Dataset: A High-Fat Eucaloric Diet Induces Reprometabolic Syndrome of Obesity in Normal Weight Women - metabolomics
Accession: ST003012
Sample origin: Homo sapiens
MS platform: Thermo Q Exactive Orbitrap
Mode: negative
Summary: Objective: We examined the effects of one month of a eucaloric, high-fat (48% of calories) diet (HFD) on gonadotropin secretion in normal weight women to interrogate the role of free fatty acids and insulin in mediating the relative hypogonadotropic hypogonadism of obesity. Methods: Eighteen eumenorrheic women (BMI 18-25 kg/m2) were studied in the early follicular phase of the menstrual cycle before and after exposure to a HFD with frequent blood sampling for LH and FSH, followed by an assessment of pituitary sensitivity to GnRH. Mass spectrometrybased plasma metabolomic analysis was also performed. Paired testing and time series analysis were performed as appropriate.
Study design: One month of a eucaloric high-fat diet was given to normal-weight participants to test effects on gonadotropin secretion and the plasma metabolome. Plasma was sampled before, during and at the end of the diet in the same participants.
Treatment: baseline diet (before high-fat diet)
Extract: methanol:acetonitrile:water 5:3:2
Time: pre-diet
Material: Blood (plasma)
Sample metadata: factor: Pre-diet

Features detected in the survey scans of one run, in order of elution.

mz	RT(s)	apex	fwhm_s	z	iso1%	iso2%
158.978	46	1.8e4	21	-	-	-
368.985	46	1.6e4	12	-	-	-
134.959	46	1.6e4	5	-	-	-
186.876	46	1.6e4	7	-	-	-
144.974	46	1.6e4	8	-	-	-
183.077	46	1.3e4	2	-	-	-
295.831	46	1.1e4	3	-	-	-
148.060	46	1.0e4	3	-	-	-
177.902	46	1.0e4	4	-	-	-
136.898	46	9.9e3	5	-	-	-
237.871	46	5.1e4	45	-	-	-
187.874	46	9.6e3	8	-	-	-
195.905	47	2.2e5	15	-	-	-
160.061	47	4.4e4	9	-	-	-
96.983	47	3.4e4	43	-	-	-
222.049	47	1.5e4	10	-	-	-
200.858	47	1.4e4	13	-	-	-
161.056	47	1.3e4	6	-	-	-
122.966	47	1.2e4	5	-	-	-
211.919	47	1.2e4	3	-	-	-
256.866	47	1.1e4	3	-	-	-
240.871	47	7.1e4	43	-	-	-
234.872	47	4.4e4	44	-	-	-
294.831	47	3.6e4	14	-	-	-
239.871	47	3.0e4	30	-	-	-
168.077	47	2.8e4	27	-	-	-
208.960	47	2.3e4	22	-	-	-
185.154	47	1.2e4	40	-	-	-
272.861	47	1.1e4	8	-	-	-
149.046	48	2.4e4	5	-	-	-
96.976	49	1.1e5	3	-	-	-
116.923	49	3.3e4	6	-	-	-
242.873	49	2.8e4	43	-	-	-
130.090	49	1.5e4	6	-	-	-
292.946	49	1.1e4	6	-	-	-
288.899	49	1.0e4	5	-	-	-
83.000	49	9.8e3	2	-	-	-
174.946	49	9.0e4	30	-	-	-
170.079	49	2.3e4	6	-	-	-
130.091	49	1.9e4	6	-	-	-
130.082	49	1.3e4	5	-	-	-
176.894	49	1.1e4	7	-	-	-
212.090	49	9.9e3	7	-	-	-
145.051	50	1.6e4	3	-	-	-
150.001	50	9.8e3	8	-	-	-
135.030	51	4.7e4	4	-	-	-
226.075	51	3.4e4	6	-	-	-
279.039	51	9.8e3	4	-	-	-
172.993	52	2.1e4	14	-	-	-
214.939	52	1.2e4	13	-	-	-
289.068	52	1.2e4	5	-	-	-
125.023	52	1.1e4	4	-	-	-
122.966	52	1.1e4	9	-	-	-
154.918	52	1.1e4	4	-	-	-
207.105	52	9.5e3	8	-	-	-
230.916	52	2.0e4	29	-	-	-
130.956	53	4.6e4	30	-	-	-
161.011	53	2.1e4	39	-	-	-
167.045	53	1.1e4	4	-	-	-
104.952	53	9.7e3	8	-	-	-
172.965	53	9.9e3	13	-	-	-
196.072	54	1.2e4	8	-	-	-
188.971	54	1.1e4	10	-	-	-
125.054	54	9.7e3	6	-	-	-
108.027	54	9.7e3	7	-	-	-
212.002	55	1.7e5	9	1	11	-
185.118	55	1.1e4	4	-	-	-
174.055	56	3.6e4	7	-	-	-
130.065	57	1.4e4	6	-	-	-
118.926	58	1.6e5	23	-	-	-
461.965	58	2.3e4	21	-	-	-
210.931	58	1.8e4	38	-	-	-
288.899	58	1.3e4	9	-	-	-
340.796	58	1.3e4	13	-	-	-
80.000	59	1.2e4	6	-	-	-
118.050	60	1.3e4	8	-	-	-
153.018	60	4.0e4	5	-	-	-
202.051	60	2.0e4	5	-	-	-
154.946	61	2.5e5	40	-	-	-
208.934	61	4.0e4	34	-	-	-
66.008	61	2.7e4	37	-	-	-
146.922	61	1.5e4	33	-	-	-
242.911	61	1.5e4	32	-	-	-
145.086	61	1.4e4	14	-	-	-
278.930	61	1.1e4	15	-	-	-
188.939	61	1.1e4	4	-	-	-
152.915	61	1.0e4	8	-	-	-
247.886	61	1.0e4	9	-	-	-
153.041	61	1.6e4	17	-	-	-
83.032	61	1.4e4	11	-	-	-
234.932	61	1.2e4	9	-	-	-
161.913	61	1.2e4	13	-	-	-
174.954	62	1.6e5	40	-	-	-
165.041	62	1.3e5	11	-	-	-
203.001	62	1.0e5	5	-	-	-
124.014	62	5.8e4	7	-	-	-
243.909	62	5.6e4	34	-	-	-
234.920	62	3.0e4	30	-	-	-
145.051	62	2.9e4	31	-	-	-
159.040	62	2.7e4	37	-	-	-
124.039	62	2.7e4	14	-	-	-
167.045	62	2.6e4	12	-	-	-
156.943	62	2.3e4	22	-	-	-
275.881	62	2.3e4	32	-	-	-
163.952	62	2.3e4	24	-	-	-
134.896	62	2.2e4	8	-	-	-
171.040	62	2.2e4	36	-	-	-
151.061	62	2.1e4	38	-	-	-
132.019	62	1.8e4	20	-	-	-
157.024	62	1.8e4	35	-	-	-
131.035	62	1.8e4	10	-	-	-
176.046	62	1.6e4	21	-	-	-
112.022	62	1.6e4	3	-	-	-
147.030	62	1.6e4	30	-	-	-
168.988	62	1.4e4	5	-	-	-
123.038	62	1.4e4	32	-	-	-
138.018	62	1.4e4	38	-	-	-
193.926	62	1.4e4	35	-	-	-
171.077	62	1.4e4	23	-	-	-
77.968	62	1.4e4	40	-	-	-
147.067	62	1.3e4	35	-	-	-
187.062	62	1.3e4	30	-	-	-
142.989	62	1.2e4	13	-	-	-
177.006	62	1.2e4	5	-	-	-
196.072	62	1.2e4	24	-	-	-
200.952	62	1.2e4	24	-	-	-
145.032	62	1.2e4	40	-	-	-
128.979	62	1.2e4	7	-	-	-
171.066	62	1.2e4	26	-	-	-
128.009	62	1.1e4	11	-	-	-
208.072	62	1.1e4	8	-	-	-
128.958	62	1.1e4	8	-	-	-
221.068	62	1.1e4	10	-	-	-
176.949	62	1.1e4	4	-	-	-
199.170	62	9.9e3	16	-	-	-
188.971	62	9.8e3	3	-	-	-
92.024	62	3.9e5	42	-	-	-
141.029	62	7.3e4	37	-	-	-
153.030	62	4.6e4	26	-	-	-
84.019	62	4.1e4	43	-	-	-
156.040	62	3.2e4	34	-	-	-
80.024	62	3.0e4	21	-	-	-
107.035	62	3.0e4	33	-	-	-
94.003	62	2.5e4	34	-	-	-
194.056	62	2.3e4	31	-	-	-
118.013	62	2.3e4	34	-	-	-
109.003	62	2.3e4	33	-	-	-
136.014	62	2.2e4	32	-	-	-
149.035	62	2.0e4	24	-	-	-
167.057	62	1.9e4	27	-	-	-
177.077	62	1.6e4	25	-	-	-
157.005	62	1.5e4	43	-	-	-
159.102	62	1.4e4	13	-	-	-
169.025	62	1.4e4	27	-	-	-
109.014	62	1.2e4	8	-	-	-
96.027	62	1.2e4	25	-	-	-
155.070	62	1.1e4	13	-	-	-
93.008	63	5.9e4	34	-	-	-
168.041	63	4.2e4	26	-	-	-
137.046	63	3.3e4	33	-	-	-
130.013	63	3.1e4	35	-	-	-
142.025	63	3.0e4	34	-	-	-
139.014	63	3.0e4	35	-	-	-
112.014	63	2.7e4	37	-	-	-
196.905	63	2.5e4	33	-	-	-
198.051	63	1.6e4	23	-	-	-
121.003	63	1.6e4	38	-	-	-
205.073	63	1.4e4	32	-	-	-
111.044	63	1.3e4	5	-	-	-
180.077	63	1.3e4	13	-	-	-
159.066	63	1.3e4	31	-	-	-
292.946	63	1.1e4	19	-	-	-
210.913	63	9.8e3	3	-	-	-
75.018	63	1.0e4	5	-	-	-
90.008	64	2.4e4	13	-	-	-
177.041	64	1.4e4	30	-	-	-
147.040	65	1.3e4	22	-	-	-
166.025	65	1.2e4	28	-	-	-
271.941	65	1.0e4	7	-	-	-
95.979	66	2.2e5	44	-	-	-
96.976	66	1.4e5	29	-	-	-
100.003	66	1.2e5	35	-	-	-
88.003	66	1.1e5	35	-	-	-
117.066	66	7.9e4	35	-	-	-
115.014	66	7.0e4	37	-	-	-
127.014	66	5.8e4	38	-	-	-
141.985	66	5.6e4	37	-	-	-
238.870	66	5.4e4	44	-	-	-
117.029	66	4.5e4	35	-	-	-
122.974	66	4.1e4	35	-	-	-
234.976	66	4.0e4	42	-	-	-
106.013	66	3.4e4	3	-	-	-
107.043	66	3.2e4	41	-	-	-
160.938	66	3.2e4	41	-	-	-
235.973	66	3.0e4	40	-	-	-
260.060	66	2.7e4	11	-	-	-
145.024	66	2.7e4	15	-	-	-
81.044	66	2.4e4	18	-	-	-
79.029	66	2.4e4	45	-	-	-
207.942	66	2.4e4	25	-	-	-
